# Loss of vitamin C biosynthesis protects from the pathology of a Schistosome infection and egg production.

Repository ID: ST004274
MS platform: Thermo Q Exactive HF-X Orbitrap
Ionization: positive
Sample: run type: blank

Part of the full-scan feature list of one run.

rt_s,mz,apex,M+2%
376,130.159,2.8e6,-
379,116.070,1.2e8,-
379,70.065,5.4e6,-
380,83.060,6.0e6,-
380,354.168,1.2e6,7
382,118.086,2.4e7,-
382,72.081,1.1e6,-
384,239.106,4.5e7,2
384,162.112,1.1e6,-
384,185.164,1.1e6,-
385,118.086,1.4e7,-
385,277.061,8.3e6,4
385,118.122,7.5e6,-
386,261.087,6.3e6,2
386,113.107,3.8e6,-
387,83.060,5.3e6,-
388,118.122,2.5e8,-
388,100.112,9.6e6,-
388,178.122,3.8e6,-
388,297.158,2.9e6,4
390,119.126,1.1e7,-
390,100.112,5.6e6,-
390,122.081,1.3e6,-
391,118.122,1.1e8,-
392,170.128,1.1e6,-
392,158.153,1.1e6,-
394,74.096,9.9e5,-
395,74.096,2.6e6,-
398,118.086,1.3e7,-
398,165.051,9.0e6,7
398,162.112,4.1e6,-
399,74.096,1.1e7,-
399,181.028,9.5e6,-
399,182.081,5.4e6,-
399,116.070,3.2e6,-
399,204.995,9.6e5,40
400,74.096,7.3e6,-
401,74.096,5.0e6,-
402,165.051,3.7e6,-
406,122.081,3.8e6,-
407,104.107,3.6e6,-
412,104.107,1.3e7,-
413,122.081,8.0e6,-
413,118.086,8.0e6,-
413,83.060,5.3e6,-
413,171.149,1.0e6,-
414,74.096,2.0e6,-
415,122.081,1.4e7,-
417,239.105,1.2e6,-
418,104.107,3.1e7,-
418,118.086,1.5e7,-
418,95.060,2.6e6,-
418,74.096,2.0e6,-
421,239.105,2.3e6,-
423,120.065,3.7e6,-
425,166.053,1.6e6,-
426,122.081,1.9e7,2
426,83.060,5.4e6,-
426,120.065,5.2e6,-
426,105.110,1.6e6,-
426,171.112,1.2e6,-
427,104.107,3.6e7,-
427,118.086,1.5e7,-
427,234.077,5.2e6,-
427,95.060,4.2e6,-
427,250.050,3.6e6,-
427,203.052,2.3e6,-
427,90.055,1.3e6,-
427,252.143,1.1e6,-
429,132.077,1.5e7,-
430,74.096,1.5e6,-
434,83.060,5.5e6,-
434,132.066,1.5e6,-
439,122.081,1.6e7,-
439,147.076,1.5e7,-
439,130.050,1.1e7,-
440,132.077,7.7e7,-
440,83.060,4.9e6,-
440,203.052,3.1e6,-
440,219.026,9.6e5,6
441,120.065,1.9e7,-
441,90.055,8.3e6,-
441,258.109,1.3e6,-
442,239.105,9.5e5,-
443,84.044,8.5e6,-
444,130.050,2.8e7,-
444,234.076,5.9e6,-
444,250.050,5.5e6,5
444,102.055,2.5e6,-
445,147.076,7.1e7,-
445,120.065,2.2e7,-
445,169.058,8.5e6,-
445,129.066,4.4e6,-
445,185.032,3.0e6,4
445,74.060,1.4e6,-
447,90.055,1.4e7,-
448,84.044,1.3e7,-
449,84.044,1.4e7,-
449,148.079,2.3e6,-
451,95.060,3.5e6,-
453,147.076,1.1e8,-
453,90.055,9.8e6,-
453,88.076,2.8e6,-
453,104.070,2.3e6,-
455,171.076,9.5e5,-
457,106.086,1.2e7,-
458,84.044,4.0e7,-
458,147.073,1.3e6,-
460,147.076,2.3e8,-
460,130.050,1.2e8,-
460,185.032,2.8e6,-
460,171.076,2.7e6,-
460,101.071,1.9e6,-
461,169.058,4.7e6,-
462,191.040,2.1e6,-
462,207.014,1.4e6,-
462,147.080,1.4e6,-
462,147.043,1.2e6,-
465,133.060,9.4e5,-
466,130.050,7.3e7,-
466,90.055,1.9e7,-
466,118.086,1.7e7,-
466,122.081,6.6e6,-
467,148.060,4.3e6,-
469,104.070,4.1e6,-
469,133.060,3.9e6,-
469,171.149,1.3e6,-
472,148.060,1.7e7,-
472,118.086,1.7e7,-
474,118.086,2.0e7,-
474,122.081,1.8e7,-
474,84.044,7.9e6,-
474,83.060,5.3e6,-
474,245.113,3.5e6,-
474,106.050,3.2e6,-
474,88.076,2.9e6,-
475,95.060,5.9e6,-
475,76.039,2.2e6,-
476,118.086,1.8e7,-
477,194.102,3.2e6,-
477,112.087,2.5e6,-
477,176.091,2.3e6,-
477,131.117,1.2e6,-
479,122.081,1.3e7,-
479,106.050,6.0e6,1
481,83.060,4.4e6,-
483,144.982,1.4e6,-
484,74.096,1.5e6,-
486,176.103,1.6e6,-
486,134.044,1.1e6,-
486,159.076,1.0e6,-
489,116.070,1.6e6,-
489,171.149,1.5e6,-
490,122.081,1.3e7,3
490,365.104,1.7e6,-
491,148.060,2.8e7,-
491,212.095,2.6e7,2
491,245.113,6.5e6,-
491,250.050,1.4e6,6
491,234.076,1.3e6,3
492,122.081,1.8e7,3
492,118.086,1.7e7,-
492,112.087,2.5e6,-
494,84.044,7.5e6,-
494,130.050,6.5e6,-
494,95.060,5.4e6,-
494,156.076,3.6e6,-
494,102.055,1.5e6,-
496,118.086,1.4e7,-
496,122.081,1.3e7,-
497,104.070,2.1e6,-
498,90.091,7.7e6,-
499,156.076,5.9e6,-
501,112.087,2.9e6,-
501,88.076,2.7e6,-
501,74.096,1.7e6,-
501,134.044,1.4e6,-
502,118.086,1.8e7,-
502,122.081,1.5e7,-
502,83.060,5.3e6,-
502,171.112,1.8e6,-
503,95.060,4.8e6,-
504,112.087,3.2e6,-
505,90.091,1.1e7,-
505,156.077,6.9e6,-
505,95.060,5.9e6,-
508,118.086,1.5e7,-
508,122.081,1.2e7,-
509,90.091,9.4e6,-
509,156.077,5.6e6,-
510,331.044,9.5e5,-
513,122.081,1.0e7,-
513,83.060,3.6e6,-
518,118.086,1.1e7,-
518,122.081,8.9e6,-
520,118.086,1.5e7,-
520,95.060,5.0e6,-
520,83.060,4.2e6,-
520,104.070,2.7e6,-
520,88.076,2.5e6,-
